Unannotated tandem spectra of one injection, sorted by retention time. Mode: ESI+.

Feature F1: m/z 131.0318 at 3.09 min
86.091 15
113.040 31
113.962 26
113.984 40
131.031 999

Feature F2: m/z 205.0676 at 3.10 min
99.006 999
105.035 236
164.998 215
175.025 363
176.000 175
187.127 178
188.147 202
201.149 133

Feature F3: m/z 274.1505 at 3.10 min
75.043 260
91.040 999
92.072 106
115.075 121
117.958 127
126.073 230
151.082 145
163.077 209
166.110 203
167.031 173
167.097 118
169.122 127
171.112 176
173.033 227
203.089 209
208.106 230
212.970 182
229.111 151
239.126 115
239.166 36
240.150 97
246.952 145
272.256 170

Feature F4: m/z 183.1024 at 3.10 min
115.004 181
123.038 250
140.985 106
141.958 163
149.101 214
155.040 117
163.077 145
164.112 99
165.088 69
166.086 28
183.101 999

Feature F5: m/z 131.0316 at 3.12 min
99.001 79
113.061 139
113.960 154
131.032 999

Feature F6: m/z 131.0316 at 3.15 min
86.092 119
99.005 217
125.977 117
131.032 999

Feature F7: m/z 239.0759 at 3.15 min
131.033 999
139.041 83
181.010 83
193.126 112
195.118 68
205.084 115
220.215 197
221.155 83
223.133 74

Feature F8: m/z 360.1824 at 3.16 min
100.083 89
101.076 110
133.082 58
147.010 77
163.076 999
164.081 110
191.056 78
201.046 86
205.062 81
229.918 92
233.083 82
283.983 53
288.165 70
343.155 57
345.207 50

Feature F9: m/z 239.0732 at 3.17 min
106.038 134
117.086 35
125.058 82
131.032 999
139.042 155
142.964 58
163.077 109
167.984 64
179.172 73
223.109 137
233.073 45
237.234 58

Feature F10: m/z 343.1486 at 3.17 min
106.043 227
131.032 143
163.073 999
164.083 193
197.117 123
218.034 140
223.173 151
229.082 95
238.066 148
245.046 115
264.002 106
265.029 143
284.069 201
285.140 126
289.173 109
297.105 78
309.214 131
313.199 95
326.013 39
331.213 143
341.260 36

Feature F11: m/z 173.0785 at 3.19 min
99.010 112
137.096 83
139.074 125
155.032 65
155.107 65
155.133 67
157.086 101
162.002 38
173.078 999

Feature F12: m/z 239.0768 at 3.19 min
99.005 198
130.085 163
131.031 999
132.034 112
132.095 51
157.996 140
193.157 133
221.027 121
235.050 44
239.077 189

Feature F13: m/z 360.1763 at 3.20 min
163.077 999
164.074 156
197.004 98
219.996 28
221.000 72
231.963 50
241.110 91
242.984 84
249.139 88
283.055 44
292.948 66
299.196 55
303.026 92
305.257 64
310.931 52
357.223 69

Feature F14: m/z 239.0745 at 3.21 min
96.996 168
131.031 999
137.136 130
149.014 105
163.069 96
223.163 47
237.114 86

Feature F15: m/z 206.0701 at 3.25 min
81.031 120
97.103 82
99.006 999
99.914 30
116.076 74
131.085 65
163.976 61
165.113 79
171.173 80
175.022 500
206.071 65

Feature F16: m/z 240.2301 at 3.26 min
117.090 142
122.061 251
124.118 71
131.033 999
183.105 347
221.216 242
223.131 280
223.151 155
223.215 167
225.114 113
240.231 293

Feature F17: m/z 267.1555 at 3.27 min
84.083 735
99.082 815
100.076 884
109.064 425
183.104 494
207.056 413
209.115 322
212.941 850
215.020 677
231.141 655
231.166 746
233.227 436
238.977 471
245.105 999
249.142 264
250.149 574
254.995 391
265.145 448

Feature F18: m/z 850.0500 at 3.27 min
163.944 112
203.148 72
226.995 96
257.942 55
299.922 65
329.994 64
333.920 57
341.785 33
351.950 75
391.968 72
416.921 48
429.964 70
431.952 138
451.957 36
452.962 75
471.961 26
482.002 72
503.928 70
523.949 164
528.251 49
533.961 64
543.955 70
548.003 72
552.011 51
657.791 83
658.044 44
675.925 49
675.982 202
693.956 67
694.995 42
765.941 30
808.007 999
809.021 245
809.917 25
811.467 30
850.046 467

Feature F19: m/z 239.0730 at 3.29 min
131.031 999
153.075 205
163.077 104
174.005 84
221.118 54
223.114 116

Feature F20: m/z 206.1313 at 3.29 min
81.032 119
97.016 125
99.007 999
100.008 114
106.025 255
115.010 119
120.036 76
137.969 148
143.117 47
145.946 136
170.092 156
175.019 427
178.116 349
179.121 92

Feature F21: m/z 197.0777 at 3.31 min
141.055 118
167.033 33
179.095 90
197.076 999

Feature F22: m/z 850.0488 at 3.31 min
175.983 94
227.925 125
240.840 109
256.968 95
288.000 88
305.077 127
319.931 123
320.902 62
332.912 125
359.944 82
408.920 62
411.946 103
420.962 122
429.950 99
451.949 65
471.961 125
501.013 75
520.347 94
543.944 140
543.988 107
583.971 86
595.064 51
655.990 65
657.935 69
675.976 187
678.651 77
695.957 54
695.995 64
696.995 92
784.440 65
807.904 123
808.001 999
809.014 234
809.994 110
811.982 62
850.039 376

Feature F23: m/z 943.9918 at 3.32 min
139.033 121
197.077 154
490.154 166
558.876 97
674.473 42
685.127 70
780.944 164
819.813 85
925.233 118
930.383 45
943.993 999

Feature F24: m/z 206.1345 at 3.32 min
99.005 999
115.075 300
119.084 255
140.027 89
165.988 259
175.021 811
177.145 172
178.118 140
206.136 278

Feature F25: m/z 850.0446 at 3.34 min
245.945 78
281.957 87
308.959 64
319.064 38
319.932 61
330.916 52
340.972 56
342.916 69
348.963 146
363.747 34
368.968 48
371.961 53
382.877 105
411.940 42
416.898 45
431.964 85
433.962 56
434.943 40
441.998 42
501.010 39
523.229 75
563.949 48
604.711 23
675.975 149
676.979 24
765.965 69
766.955 52
790.965 47
791.840 33
807.917 39
808.000 999
809.001 104
809.047 45
810.015 44
834.357 47
850.048 333

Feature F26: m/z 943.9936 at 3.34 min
140.064 793
295.015 705
327.045 514
367.148 705
390.886 999
420.269 720
525.074 573
573.328 602
678.698 676
767.788 264

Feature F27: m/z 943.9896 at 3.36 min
247.938 120
285.076 104
468.812 49
479.143 59
506.984 153
635.331 24
805.153 65
844.707 90
850.082 118
855.574 41
872.013 49
879.965 47
885.529 57
886.956 81
943.995 999

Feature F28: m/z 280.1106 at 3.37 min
81.032 65
98.104 50
99.004 94
99.069 20
107.068 41
149.023 94
149.137 72
153.097 34
172.997 49
173.043 999
174.044 125
201.004 59
206.089 44
221.225 78
249.050 33
270.993 23
278.225 52

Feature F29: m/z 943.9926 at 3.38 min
191.072 127
236.133 93
342.035 61
347.186 74
382.079 77
396.902 61
405.179 90
421.857 90
545.762 100
582.012 61
745.333 100
784.978 54
795.838 97
908.300 68
943.988 999

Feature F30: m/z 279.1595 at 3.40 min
80.945 39
93.072 69
95.081 54
97.098 38
99.005 247
140.154 69
149.019 105
158.052 58
173.017 32
173.042 999
174.048 50
193.094 43
205.082 55
209.050 58
225.161 36
231.082 40
233.142 42
238.918 52
241.084 66
243.119 42
244.158 29
246.210 38
249.059 58
261.240 47
262.247 39
277.137 31

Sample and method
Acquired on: maXis
Run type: blank
Dataset: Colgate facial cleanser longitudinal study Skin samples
